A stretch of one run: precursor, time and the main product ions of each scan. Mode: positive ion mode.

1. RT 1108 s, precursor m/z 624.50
<mz_array>622.451 621.440 621.365 620.441 619.484 616.443 616.175 615.446 613.188 612.187 611.185 610.190 605.399 604.409 603.413 601.478 600.461 557.451 556.445 548.322 546.329 533.349 491.287 355.070 277.216 221.086 177.113 133.086</mz_array>
<intensity_array>23.8 48.2 6.2 100.0 6.2 4.9 8.5 6.4 8.1 9.8 15.5 27.5 6.5 13.1 27.0 6.3 9.8 7.1 29.1 5.4 5.1 11.7 4.8 14.5 5.6 5.1 4.8 8.3</intensity_array>

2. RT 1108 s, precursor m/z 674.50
<mz_array>671.475 669.430 667.453 666.478 665.470 665.377 664.466 663.410 659.413 655.334 651.416 651.261 649.434 648.442 647.440 621.398 616.189 601.476 600.469 583.446 578.370 577.376 548.320 429.093 277.217 184.074 177.113 133.087</mz_array>
<intensity_array>4.9 4.2 7.8 17.1 39.9 6.0 100.0 3.3 3.2 3.7 3.0 7.3 4.2 6.7 21.7 3.6 3.4 9.9 18.7 4.5 3.6 10.0 3.1 3.8 5.5 4.2 4.3 4.9</intensity_array>

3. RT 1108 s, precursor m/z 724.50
<mz_array>713.454 712.470 711.484 710.503 709.497 708.493 707.448 705.590 704.578 704.419 703.571 702.556 701.569 692.467 691.466 668.427 665.425 646.503 645.505 644.485 627.469 622.400 621.397 603.429 277.217 184.074 177.117 133.086</mz_array>
<intensity_array>3.6 5.4 4.9 12.4 49.6 100.0 3.8 5.6 12.3 3.4 23.8 3.6 3.3 5.0 15.2 3.9 6.0 4.0 11.6 24.6 3.3 4.8 14.1 3.2 4.0 28.2 5.7 6.0</intensity_array>

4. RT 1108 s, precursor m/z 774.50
<mz_array>774.501 768.492 767.558 766.488 765.387 764.440 763.488 762.417 760.524 760.247 759.228 758.568 758.221 756.571 755.495 754.516 754.157 753.517 753.428 752.516 735.488 709.453 690.538 689.529 688.522 665.414 548.311 184.073</mz_array>
<intensity_array>6.9 9.3 5.7 6.2 6.6 7.3 10.3 5.7 7.5 5.7 12.1 5.7 8.0 10.9 9.2 21.9 5.8 50.8 7.8 100.0 13.0 11.0 6.5 17.2 32.7 10.4 9.5 14.7</intensity_array>

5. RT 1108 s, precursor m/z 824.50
<mz_array>821.547 819.480 818.581 818.494 817.474 815.332 814.515 813.508 813.311 812.519 811.523 806.570 805.383 804.567 803.478 790.447 753.476 741.542 734.588 733.558 732.555 709.458 631.590 575.499 564.500 560.324 548.326 546.329</mz_array>
<intensity_array>15.5 23.2 14.1 46.5 79.6 18.2 20.9 16.1 16.1 61.7 53.3 25.1 14.0 28.5 18.8 13.7 20.9 13.3 14.6 29.3 100.0 29.5 13.0 12.9 17.5 14.0 34.0 20.7</intensity_array>

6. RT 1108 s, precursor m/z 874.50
<mz_array>871.694 871.480 871.391 871.077 867.814 866.576 866.039 863.619 863.499 862.613 862.507 861.510 860.578 859.596 858.566 856.588 855.447 854.582 854.544 852.329 797.512 776.576 732.349 678.391 660.450 602.465 548.311 546.325</mz_array>
<intensity_array>30.5 20.3 27.1 23.9 20.4 29.0 25.5 44.1 47.3 37.0 59.2 100.0 23.5 30.2 50.4 38.8 25.3 32.0 25.3 23.4 37.4 40.4 23.5 36.1 23.6 33.9 43.3 56.6</intensity_array>

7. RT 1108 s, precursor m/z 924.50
<mz_array>922.023 921.569 921.506 920.585 919.439 918.547 916.449 915.402 912.494 909.256 907.623 907.459 907.252 906.539 905.495 904.296 902.560 901.999 901.523 874.287 824.269 734.398 708.345 706.417 548.315 546.332 508.587 468.574</mz_array>
<intensity_array>46.1 32.7 26.2 32.7 26.1 29.4 26.1 100.0 32.5 32.8 37.5 25.9 25.9 60.5 38.9 32.4 32.5 29.1 49.0 38.2 62.2 29.2 34.7 25.8 72.4 63.4 29.4 29.2</intensity_array>

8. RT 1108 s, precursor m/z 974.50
<mz_array>964.614 963.286 962.101 961.463 960.167 959.448 957.775 957.522 956.205 954.579 954.362 953.531 951.556 950.587 910.212 906.149 902.174 854.232 782.305 770.304 704.318 696.386 694.389 690.379 560.319 548.309 546.331 487.280</mz_array>
<intensity_array>49.5 43.9 55.3 55.2 35.8 71.8 38.4 49.3 43.8 54.7 43.8 71.4 41.2 43.7 42.7 37.3 61.6 41.7 37.4 37.1 35.5 42.3 49.4 41.8 40.2 75.4 100.0 39.6</intensity_array>

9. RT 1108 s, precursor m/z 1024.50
<mz_array>1022.625 1021.703 1020.659 1020.506 1020.012 1019.510 1019.056 1018.776 1016.691 1016.402 1016.047 1014.614 1010.078 1009.581 1008.622 1006.647 1003.500 1002.426 1001.607 1001.439 960.168 887.078 549.300 548.320 547.349 546.346 530.350 112.894</mz_array>
<intensity_array>34.1 58.0 36.5 34.2 38.3 40.6 32.2 38.3 34.0 34.0 72.7 34.0 29.7 42.7 42.3 29.8 31.9 38.0 42.4 100.0 45.6 27.8 29.9 65.9 39.3 73.9 26.3 25.7</intensity_array>

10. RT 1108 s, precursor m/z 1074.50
<mz_array>1071.638 1070.755 1067.646 1066.673 1066.619 1064.701 1063.954 1063.779 1061.625 1058.526 1057.694 1057.644 1056.658 1055.560 1053.652 1052.992 1051.915 1051.810 1051.654 1050.671 1038.410 980.080 560.327 550.306 548.306 547.338 546.327 530.365</mz_array>
<intensity_array>28.3 22.7 25.7 62.6 48.4 28.2 22.6 56.5 22.6 84.5 28.1 45.0 65.2 22.5 50.6 22.5 76.4 22.5 39.5 42.4 33.5 21.7 24.6 22.4 79.7 36.6 100.0 22.0</intensity_array>

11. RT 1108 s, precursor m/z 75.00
<mz_array>72.079 72.041 70.065 69.044 68.995 67.053 65.043 61.040 61.030 60.078 60.056 60.042 59.049 58.063 58.031 55.052 53.036 53.001 51.022</mz_array>
<intensity_array>8.8 4.9 11.5 18.8 4.2 4.1 2.6 3.9 8.4 7.1 2.5 7.5 100.0 3.3 3.1 2.1 8.8 9.7 3.3</intensity_array>

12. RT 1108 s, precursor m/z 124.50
<mz_array>122.094 121.073 121.032 120.087 119.084 118.086 115.055 114.093 110.060 109.011 108.080 105.068 100.075 93.056 91.055 81.066 77.037 73.064 72.079 70.065 66.044 65.040 60.050 59.072 59.048 58.066 55.055 51.023</mz_array>
<intensity_array>8.0 4.6 13.3 6.3 16.8 100.0 5.8 8.1 4.5 4.4 10.0 5.0 6.9 14.0 9.2 8.7 10.8 15.2 12.9 5.8 5.2 14.3 4.7 16.0 38.4 56.8 5.1 4.5</intensity_array>

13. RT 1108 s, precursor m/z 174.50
<mz_array>172.102 171.153 163.041 162.119 159.161 159.097 158.155 158.095 156.089 151.108 150.027 149.025 143.080 135.046 131.065 120.083 116.058 115.055 112.896 107.050 105.071 91.055 77.039 73.066 69.070 65.039 59.049 55.054</mz_array>
<intensity_array>14.9 15.8 17.4 18.3 17.3 14.7 100.0 32.9 15.1 14.4 15.9 58.3 14.1 56.7 12.6 14.5 12.7 19.1 13.3 27.5 24.9 14.1 17.2 12.3 12.3 13.3 16.6 12.4</intensity_array>

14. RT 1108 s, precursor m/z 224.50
<mz_array>222.117 221.128 220.181 219.177 218.193 217.107 214.089 211.127 209.150 207.169 206.158 205.157 203.063 193.159 177.126 165.054 159.065 155.071 149.023 145.100 141.000 133.096 131.084 129.071 125.096 121.102 73.065 57.069</mz_array>
<intensity_array>21.3 11.5 39.4 26.0 12.6 18.0 13.9 12.0 13.7 20.1 14.2 100.0 15.2 15.3 17.4 22.6 31.9 23.4 87.0 26.3 13.4 18.2 11.9 14.9 11.2 11.4 11.4 13.0</intensity_array>

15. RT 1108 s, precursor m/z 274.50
<mz_array>271.317 270.315 270.278 269.208 257.195 256.302 255.193 253.215 245.226 221.118 205.088 201.047 161.098 151.110 150.026 149.023 133.096 121.100 121.028 119.083 107.082 81.069 71.085 67.054 57.069</mz_array>
<intensity_array>2.4 9.0 2.3 3.0 2.2 11.1 2.7 2.1 2.5 2.7 6.6 4.8 2.2 2.2 7.3 100.0 2.7 2.2 4.2 2.4 2.5 3.4 2.2 2.6 4.0</intensity_array>

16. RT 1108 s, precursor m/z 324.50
<mz_array>322.250 321.239 317.207 317.122 313.237 312.329 305.302 304.298 303.234 297.241 295.226 292.256 291.249 281.251 277.214 255.128 195.121 177.117 163.073 151.097 147.079 133.091 131.084 114.894 112.894 91.054 89.060 81.071</mz_array>
<intensity_array>12.5 13.0 14.5 12.1 19.8 13.2 22.3 71.4 26.0 13.6 15.8 18.5 100.0 12.5 11.3 12.6 11.9 11.6 13.7 34.7 68.9 19.0 16.3 12.5 19.7 19.7 16.4 11.0</intensity_array>

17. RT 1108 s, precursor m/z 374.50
<mz_array>369.221 367.237 366.295 365.206 364.259 357.261 357.071 355.226 355.069 352.318 341.268 337.279 336.280 335.281 333.260 327.233 315.239 266.998 239.236 195.124 177.112 163.074 149.023 147.075 133.084 89.058 85.027 71.085</mz_array>
<intensity_array>7.8 10.8 10.3 10.3 10.7 14.9 10.4 8.3 18.9 13.3 46.1 7.8 26.0 100.0 8.3 7.7 7.8 10.3 10.6 16.1 9.7 17.6 34.4 12.3 28.1 23.6 75.0 7.7</intensity_array>

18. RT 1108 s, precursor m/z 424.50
<mz_array>419.311 418.259 417.264 416.316 415.299 413.337 413.264 411.308 411.247 410.296 409.284 408.289 407.281 406.302 405.289 403.345 402.348 401.345 401.193 400.342 393.299 357.276 342.268 341.269 280.235 279.232 133.088 85.029</mz_array>
<intensity_array>2.9 4.3 18.2 2.5 2.7 2.3 3.2 2.6 3.2 3.5 7.0 11.2 5.2 2.2 3.3 2.5 9.6 53.3 4.9 100.0 2.3 2.4 3.5 9.9 3.3 11.2 3.8 14.6</intensity_array>

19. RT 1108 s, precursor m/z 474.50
<mz_array>471.255 469.303 468.385 467.351 467.278 465.352 464.312 463.286 462.291 461.287 453.308 451.357 450.358 447.357 447.122 446.122 445.331 445.115 431.085 429.084 427.313 403.319 369.122 343.015 341.015 279.232 184.073 104.105</mz_array>
<intensity_array>22.5 20.1 26.4 37.6 43.4 46.0 72.1 26.6 31.7 81.7 18.9 89.7 100.0 22.3 18.4 18.8 22.3 55.3 19.6 33.2 26.0 18.2 18.2 18.2 57.9 29.8 57.5 21.0</intensity_array>

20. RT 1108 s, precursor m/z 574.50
<mz_array>572.363 571.338 570.340 565.417 565.346 564.434 562.316 561.392 561.311 560.382 560.313 559.465 559.378 557.448 556.438 555.332 553.321 551.390 550.628 539.399 515.371 513.415 512.415 495.395 341.303 277.216 227.199 133.084</mz_array>
<intensity_array>61.1 90.2 26.2 28.2 26.4 21.1 22.3 20.1 53.1 32.0 73.3 34.9 95.3 23.2 41.6 24.6 22.0 21.6 24.2 24.3 22.0 24.7 100.0 28.6 18.8 20.8 29.1 46.5</intensity_array>

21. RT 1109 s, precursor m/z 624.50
<mz_array>622.445 621.444 620.437 619.482 617.454 616.176 615.451 613.180 612.184 611.191 610.186 605.416 604.418 603.409 601.480 600.462 557.450 556.439 548.310 546.336 539.420 533.353 357.069 356.074 355.071 277.216 177.113 133.086</mz_array>
<intensity_array>25.6 40.6 100.0 5.8 5.2 9.5 5.7 4.8 10.7 12.8 23.4 7.0 9.4 26.6 6.6 6.2 6.8 25.8 6.1 5.7 4.8 6.3 4.4 5.4 15.2 4.5 5.6 7.5</intensity_array>

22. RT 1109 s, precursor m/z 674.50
<mz_array>672.515 671.458 670.423 669.433 667.429 666.464 665.469 664.464 663.402 657.340 654.455 653.443 651.435 651.256 648.438 647.440 621.402 601.476 600.469 583.452 578.383 577.368 548.316 429.092 277.221 184.072 177.114 133.087</mz_array>
<intensity_array>3.4 2.9 3.6 3.2 2.9 19.3 51.7 100.0 5.9 4.1 3.3 3.3 3.1 4.7 6.2 17.3 4.4 9.2 27.1 4.1 5.0 9.6 4.2 5.2 4.6 4.0 4.0 5.9</intensity_array>

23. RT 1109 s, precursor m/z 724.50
<mz_array>715.482 715.362 711.493 711.408 710.499 709.490 709.401 708.486 705.569 705.350 704.573 703.572 702.544 701.550 692.456 691.457 666.422 665.420 646.511 645.492 644.495 627.453 622.402 621.393 578.358 546.329 184.072 133.085</mz_array>
<intensity_array>7.2 3.9 3.7 3.5 14.8 52.3 4.4 100.0 4.2 4.2 15.0 33.8 3.5 7.2 5.8 11.7 4.1 3.7 4.5 17.5 29.9 5.1 4.2 14.8 3.7 4.8 28.4 6.1</intensity_array>

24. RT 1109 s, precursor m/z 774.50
<mz_array>770.503 769.525 768.698 768.513 767.552 767.361 762.672 762.573 760.424 760.220 759.570 759.221 758.568 758.219 756.565 755.513 754.523 753.503 752.513 751.571 736.498 709.450 690.516 689.523 688.513 548.307 546.339 184.072</mz_array>
<intensity_array>8.5 7.3 7.1 12.8 7.3 12.5 6.5 6.6 6.6 6.4 8.4 9.9 8.4 8.0 11.0 12.2 15.9 62.8 100.0 6.5 6.9 15.4 5.8 13.0 31.0 8.6 8.4 16.7</intensity_array>

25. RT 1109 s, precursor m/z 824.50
<mz_array>821.436 821.042 820.524 819.537 819.470 819.388 818.485 817.481 814.580 813.523 812.519 811.513 811.381 811.063 806.601 805.423 804.565 800.485 753.474 733.560 732.540 710.452 548.324 547.343 546.332 541.243 526.529 184.072</mz_array>
<intensity_array>17.7 21.3 18.6 18.5 15.9 14.1 67.3 67.1 14.1 24.7 46.7 61.8 29.7 27.2 14.9 16.6 19.2 15.7 27.2 24.3 100.0 15.6 23.1 15.9 30.4 14.3 15.5 17.7</intensity_array>

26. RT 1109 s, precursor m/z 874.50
<mz_array>871.374 869.461 868.557 864.610 864.535 863.494 862.504 861.507 860.997 859.587 858.509 857.634 855.428 855.213 855.081 854.525 853.534 852.816 776.583 754.485 602.462 599.499 593.538 579.535 577.515 548.320 547.332 546.331</mz_array>
<intensity_array>51.8 66.9 46.7 43.8 49.0 72.2 97.7 46.6 69.7 69.5 38.5 43.7 61.6 40.8 56.1 100.0 48.9 59.1 93.1 38.5 38.7 47.2 53.6 61.4 50.6 92.7 59.3 61.6</intensity_array>

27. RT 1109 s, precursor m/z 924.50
<mz_array>922.018 918.429 918.227 917.510 913.577 910.551 908.559 908.248 907.525 907.277 906.263 905.529 904.589 903.982 903.436 830.237 824.269 820.607 768.298 750.321 696.383 694.377 692.383 690.402 560.316 548.318 547.345 546.337</mz_array>
<intensity_array>67.2 52.6 38.1 92.9 47.8 47.4 59.5 52.3 62.0 88.1 42.6 100.0 61.4 47.2 37.8 40.7 38.6 49.7 44.0 67.0 68.7 37.3 39.4 62.1 48.6 92.8 36.8 94.3</intensity_array>

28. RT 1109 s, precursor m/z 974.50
<mz_array>971.160 970.234 968.736 966.667 966.608 965.517 964.561 963.628 963.557 962.474 962.155 960.486 957.215 956.199 953.496 916.192 910.170 844.234 840.255 696.380 692.377 618.462 560.298 549.311 548.501 548.313 547.325 546.332</mz_array>
<intensity_array>25.4 60.9 30.7 30.7 35.5 25.3 25.3 48.3 25.3 45.5 80.9 45.5 25.2 40.6 35.2 24.7 39.4 33.2 28.3 25.9 25.8 28.4 34.7 30.6 23.1 100.0 26.7 90.2</intensity_array>

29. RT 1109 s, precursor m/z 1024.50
<mz_array>1021.909 1019.723 1018.706 1017.447 1016.615 1015.943 1014.786 1013.725 1012.889 1009.536 1008.578 1007.530 1004.691 1003.517 1002.620 1002.455 1001.970 1001.492 1000.432 976.107 960.169 882.260 560.300 549.314 548.307 547.327 546.331 530.354</mz_array>
<intensity_array>27.0 31.1 35.4 41.7 29.2 33.3 29.2 32.9 37.5 78.7 30.9 55.8 33.2 41.4 37.3 39.2 30.8 63.8 29.0 34.5 36.3 40.7 59.9 35.0 91.1 42.5 100.0 49.4</intensity_array>

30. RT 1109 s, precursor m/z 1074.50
<mz_array>1072.650 1071.617 1070.773 1070.693 1070.653 1070.332 1069.482 1068.667 1067.688 1067.587 1066.586 1066.106 1061.988 1058.672 1055.669 1055.334 1053.981 1053.891 1053.614 1051.708 964.163 560.309 548.326 547.338 546.333 544.302 510.357 489.239</mz_array>
<intensity_array>20.5 59.5 20.5 23.3 25.7 20.5 35.9 38.8 25.6 35.9 30.7 30.7 51.1 35.7 35.7 40.7 25.5 30.8 40.7 38.3 29.2 48.5 100.0 46.3 90.7 32.9 21.4 24.5</intensity_array>

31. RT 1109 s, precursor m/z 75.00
<mz_array>72.082 70.065 69.044 65.040 61.031 60.081 60.049 59.049 58.066 53.040 53.002 52.878</mz_array>
<intensity_array>4.5 4.8 11.5 2.6 13.7 6.3 6.8 100.0 4.0 6.0 16.4 2.7</intensity_array>

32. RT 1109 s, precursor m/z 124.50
<mz_array>122.095 121.029 120.083 119.090 118.086 118.060 117.072 115.055 114.092 109.008 108.083 106.066 105.034 103.050 100.076 93.057 91.055 77.040 73.065 72.080 70.066 65.040 61.064 60.049 59.074 59.049 58.066 55.055</mz_array>
<intensity_array>14.1 20.9 6.7 15.8 100.0 5.4 11.5 12.4 8.8 7.7 6.8 7.2 7.6 5.0 8.2 13.4 11.8 11.2 15.3 19.5 6.5 17.3 8.0 10.2 23.4 34.4 66.6 7.9</intensity_array>

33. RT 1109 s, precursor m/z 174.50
<mz_array>172.097 170.091 163.133 163.038 162.116 159.158 158.154 158.094 157.087 156.078 149.124 149.024 135.108 135.043 133.067 131.085 130.067 128.062 120.078 119.085 117.062 107.086 105.072 102.091 93.065 91.052 73.065 59.049</mz_array>
<intensity_array>16.5 16.0 10.0 11.7 14.3 10.3 100.0 16.5 12.0 9.3 11.2 41.3 18.2 36.8 16.5 9.7 9.3 10.0 9.3 9.7 14.3 13.4 14.6 10.7 12.8 10.7 13.4 16.7</intensity_array>

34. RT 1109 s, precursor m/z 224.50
<mz_array>222.103 221.151 220.180 219.172 217.102 207.165 206.162 205.157 204.133 203.138 193.155 183.098 177.155 177.128 177.056 165.052 159.064 149.022 147.113 145.095 141.000 130.071 129.067 119.083 93.067 91.053 77.037 73.065</mz_array>
<intensity_array>16.3 19.1 41.2 42.1 17.8 25.9 19.1 76.2 16.8 16.0 19.0 13.2 12.5 13.0 17.1 24.1 27.6 100.0 18.2 16.5 17.2 17.8 19.1 12.8 15.8 24.3 18.6 18.8</intensity_array>

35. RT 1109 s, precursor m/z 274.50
<mz_array>271.319 271.170 270.315 270.285 259.206 257.302 256.300 255.185 247.229 221.121 205.087 203.105 201.046 195.132 161.094 151.101 150.027 149.023 135.116 133.099 121.099 121.029 95.084 71.084 57.068</mz_array>
<intensity_array>4.2 2.7 9.5 5.3 2.5 2.3 11.2 2.3 2.5 3.7 7.9 2.2 5.5 2.0 2.3 2.4 13.5 100.0 2.6 3.0 2.4 2.9 2.1 2.5 4.8</intensity_array>

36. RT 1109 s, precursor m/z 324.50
<mz_array>321.249 321.138 317.210 317.115 313.239 309.211 309.182 307.254 307.210 307.129 305.301 304.300 303.236 301.144 297.242 295.238 291.253 279.238 277.212 199.160 171.117 163.076 151.096 147.081 133.091 131.084 119.085 112.895</mz_array>
<intensity_array>15.2 15.2 26.7 18.2 21.1 16.8 16.7 17.9 16.7 15.4 30.3 100.0 24.9 23.6 27.6 26.3 74.3 35.2 17.5 18.3 20.0 14.8 53.2 95.9 16.9 21.9 22.6 34.2</intensity_array>

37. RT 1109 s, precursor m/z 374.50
<mz_array>371.318 367.244 365.217 365.153 357.278 355.285 355.224 355.078 352.319 341.271 336.284 335.284 333.259 239.236 239.152 195.123 177.114 163.076 149.023 147.078 144.103 133.085 130.049 129.056 112.896 89.060 85.028 71.084</mz_array>
<intensity_array>12.6 12.8 9.6 13.0 12.6 11.6 13.5 10.9 23.1 47.3 21.3 100.0 13.5 14.9 10.1 17.8 10.2 30.9 38.1 17.2 9.3 27.2 9.7 13.9 10.2 17.3 80.0 9.2</intensity_array>

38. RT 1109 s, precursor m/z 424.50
<mz_array>421.223 418.264 417.261 413.347 411.315 411.263 410.295 409.288 408.281 407.278 404.252 403.318 403.234 402.350 401.346 401.197 400.343 357.274 342.269 341.270 280.236 279.230 185.119 133.088 85.029 60.081</mz_array>
<intensity_array>2.1 3.0 11.8 2.1 2.4 2.7 3.3 6.1 9.8 5.4 2.7 3.3 2.1 8.9 44.9 3.2 100.0 2.7 2.5 10.3 2.7 8.5 2.0 3.5 17.3 3.0</intensity_array>

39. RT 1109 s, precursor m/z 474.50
<mz_array>468.290 467.355 467.277 465.335 464.311 463.333 462.288 461.285 459.310 452.315 451.352 451.306 450.358 448.333 447.340 447.122 446.120 445.118 437.319 431.348 430.097 429.086 341.018 279.230 184.072 147.069 133.087 104.106</mz_array>
<intensity_array>23.2 27.8 43.9 58.7 69.1 30.5 19.8 90.2 27.5 18.7 75.3 28.9 100.0 21.4 19.8 18.6 29.1 57.1 20.4 19.1 19.0 58.7 66.3 42.4 55.9 22.3 19.0 19.9</intensity_array>

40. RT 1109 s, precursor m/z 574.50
<mz_array>572.363 571.338 567.335 564.441 563.328 562.324 561.383 561.319 560.386 560.311 559.384 559.292 557.437 556.438 555.342 554.325 553.315 551.332 550.634 539.390 513.427 512.419 495.395 489.328 447.257 277.218 227.201 133.086</mz_array>
<intensity_array>65.0 57.3 15.8 22.8 19.5 21.6 15.2 29.3 19.6 53.6 100.0 16.0 26.3 29.3 31.9 23.9 35.1 20.9 14.6 18.1 15.1 39.4 16.6 14.7 17.6 19.3 16.0 25.1</intensity_array>

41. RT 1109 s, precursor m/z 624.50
<mz_array>622.440 621.442 621.355 620.437 616.181 615.439 613.191 612.182 611.180 610.186 607.381 607.242 605.376 604.423 603.409 601.459 600.461 557.445 556.443 546.332 539.420 533.351 356.069 355.072 277.218 221.083 177.111 133.085</mz_array>
<intensity_array>24.1 40.7 4.9 100.0 7.9 6.3 6.8 10.2 14.0 24.2 4.9 4.8 4.6 7.5 29.6 5.2 8.7 8.2 23.6 7.2 5.2 7.2 6.4 16.4 4.8 4.8 4.5 6.4</intensity_array>

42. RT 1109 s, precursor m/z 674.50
<mz_array>670.442 667.475 667.418 666.469 666.391 665.465 664.465 663.416 662.373 655.336 651.261 648.442 647.432 621.398 616.166 601.467 600.471 583.435 577.365 548.320 430.089 429.087 341.014 321.249 277.214 184.073 177.112 133.085</mz_array>
<intensity_array>3.6 3.3 3.4 10.6 4.4 45.0 100.0 5.1 3.6 4.3 5.6 6.0 16.5 5.1 4.7 12.4 24.0 3.6 9.3 4.2 3.2 4.5 3.6 3.6 3.0 4.4 4.1 6.4</intensity_array>

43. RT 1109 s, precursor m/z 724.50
<mz_array>722.460 721.421 719.430 718.444 711.438 710.478 709.485 709.421 708.488 707.443 705.557 704.573 703.572 701.544 701.414 691.461 666.487 666.421 665.422 645.503 644.493 621.392 548.313 277.219 184.073 177.114 133.083 89.057</mz_array>
<intensity_array>5.9 5.7 8.4 5.4 5.9 22.4 57.1 12.3 100.0 6.0 8.1 16.4 33.8 5.4 6.5 14.5 7.4 7.4 13.6 8.9 30.7 20.1 7.7 8.6 51.6 7.6 11.3 6.8</intensity_array>

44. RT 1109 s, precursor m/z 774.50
<mz_array>770.494 769.519 768.492 767.529 762.461 760.230 759.498 759.212 758.234 757.556 757.461 756.547 754.526 753.512 753.448 752.515 751.580 735.496 709.451 690.520 689.515 688.523 665.428 548.313 546.333 281.051 184.075 133.085</mz_array>
<intensity_array>11.8 13.5 6.9 8.3 7.9 8.0 10.3 21.1 16.6 9.4 7.4 12.5 15.6 44.2 11.5 100.0 9.9 19.0 11.0 9.5 14.8 49.7 12.0 10.7 10.1 8.1 21.9 7.2</intensity_array>

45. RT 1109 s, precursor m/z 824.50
<mz_array>822.489 821.578 821.490 820.568 819.500 818.504 817.473 813.524 812.513 812.100 811.522 811.385 810.725 810.556 808.591 806.571 805.538 804.543 801.570 801.482 753.472 733.556 732.546 709.459 577.526 548.317 547.339 546.330</mz_array>
<intensity_array>23.5 24.6 23.6 19.1 44.6 91.0 100.0 19.9 54.3 21.7 52.5 22.5 21.6 21.6 19.8 28.0 27.9 24.3 20.8 18.9 34.9 26.6 65.3 24.6 32.1 34.2 20.8 32.6</intensity_array>

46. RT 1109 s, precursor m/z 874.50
<mz_array>872.384 871.416 870.510 867.571 864.667 863.618 863.570 862.594 862.500 861.489 860.571 856.512 855.435 854.488 853.496 852.518 820.607 797.497 777.576 776.561 722.419 678.410 676.386 658.426 620.473 577.523 548.323 546.333</mz_array>
<intensity_array>31.8 35.1 28.6 25.5 25.6 27.2 25.4 25.4 55.7 100.0 28.6 55.3 33.1 36.5 30.1 44.2 31.0 26.0 30.0 70.9 26.0 31.0 29.6 26.5 32.4 28.7 50.7 86.3</intensity_array>

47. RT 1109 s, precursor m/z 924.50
<mz_array>922.276 922.006 918.615 916.409 916.157 913.445 912.626 911.619 910.549 909.548 909.365 907.856 907.268 906.479 906.261 905.517 904.843 900.611 898.198 814.294 766.315 752.340 708.343 695.478 694.382 666.426 548.312 546.330</mz_array>
<intensity_array>33.8 83.0 38.1 54.8 52.9 37.9 46.2 75.6 46.3 46.7 31.7 33.5 40.0 31.5 50.6 75.8 61.1 39.9 44.2 43.7 69.6 100.0 59.7 33.0 55.4 35.9 92.1 97.7</intensity_array>

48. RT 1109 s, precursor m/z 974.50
<mz_array>972.627 972.151 969.488 968.599 968.227 966.443 964.596 964.249 962.956 962.629 962.474 960.157 958.141 957.594 956.145 955.639 954.520 953.585 922.183 914.187 902.161 900.207 898.208 810.291 692.378 548.310 547.341 546.322</mz_array>
<intensity_array>53.1 27.2 33.9 20.3 27.1 20.5 40.6 27.1 23.7 27.2 30.4 47.2 27.0 56.0 28.8 27.2 21.9 27.0 29.8 43.1 26.2 22.9 22.9 42.2 23.1 60.4 20.4 100.0</intensity_array>

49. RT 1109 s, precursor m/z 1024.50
<mz_array>1021.564 1020.102 1019.618 1019.539 1018.690 1015.808 1012.615 1012.536 1011.550 1010.844 1008.955 1008.713 1008.628 1004.461 1004.054 1002.676 1002.588 1002.469 1001.813 1001.657 1001.464 1000.468 944.189 548.308 547.338 546.339 544.329 532.336</mz_array>
<intensity_array>30.2 39.9 30.1 32.0 31.9 23.9 35.7 21.9 47.6 42.0 19.8 19.8 24.0 31.6 19.8 19.8 41.8 41.6 25.8 29.9 59.8 35.5 23.0 97.2 36.7 100.0 22.0 40.6</intensity_array>

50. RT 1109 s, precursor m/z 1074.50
<mz_array>1072.928 1072.615 1071.873 1071.613 1070.755 1068.666 1067.675 1066.981 1066.687 1063.747 1062.816 1062.547 1060.725 1056.125 1055.677 1052.715 1052.497 1051.664 1050.691 1050.601 998.017 938.196 677.236 549.329 548.313 547.344 546.336 532.349</mz_array>
<intensity_array>23.1 44.1 18.5 100.0 23.1 34.8 27.6 32.2 27.6 27.6 27.8 36.9 29.9 20.8 27.7 50.3 22.9 71.4 48.3 22.8 35.6 25.9 22.2 38.3 90.0 36.5 91.5 19.5</intensity_array>

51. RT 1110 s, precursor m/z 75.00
<mz_array>73.061 72.081 70.064 69.044 61.041 61.029 60.081 60.048 59.050 58.063 58.026 57.058 56.050 55.054 53.041 53.003 52.026 51.023</mz_array>
<intensity_array>3.2 4.9 3.1 33.9 3.7 7.0 7.8 8.7 100.0 3.4 3.6 3.2 5.6 4.7 3.1 14.3 3.0 3.0</intensity_array>

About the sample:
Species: Homo sapiens
Acquired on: TripleTOF 5600+
Study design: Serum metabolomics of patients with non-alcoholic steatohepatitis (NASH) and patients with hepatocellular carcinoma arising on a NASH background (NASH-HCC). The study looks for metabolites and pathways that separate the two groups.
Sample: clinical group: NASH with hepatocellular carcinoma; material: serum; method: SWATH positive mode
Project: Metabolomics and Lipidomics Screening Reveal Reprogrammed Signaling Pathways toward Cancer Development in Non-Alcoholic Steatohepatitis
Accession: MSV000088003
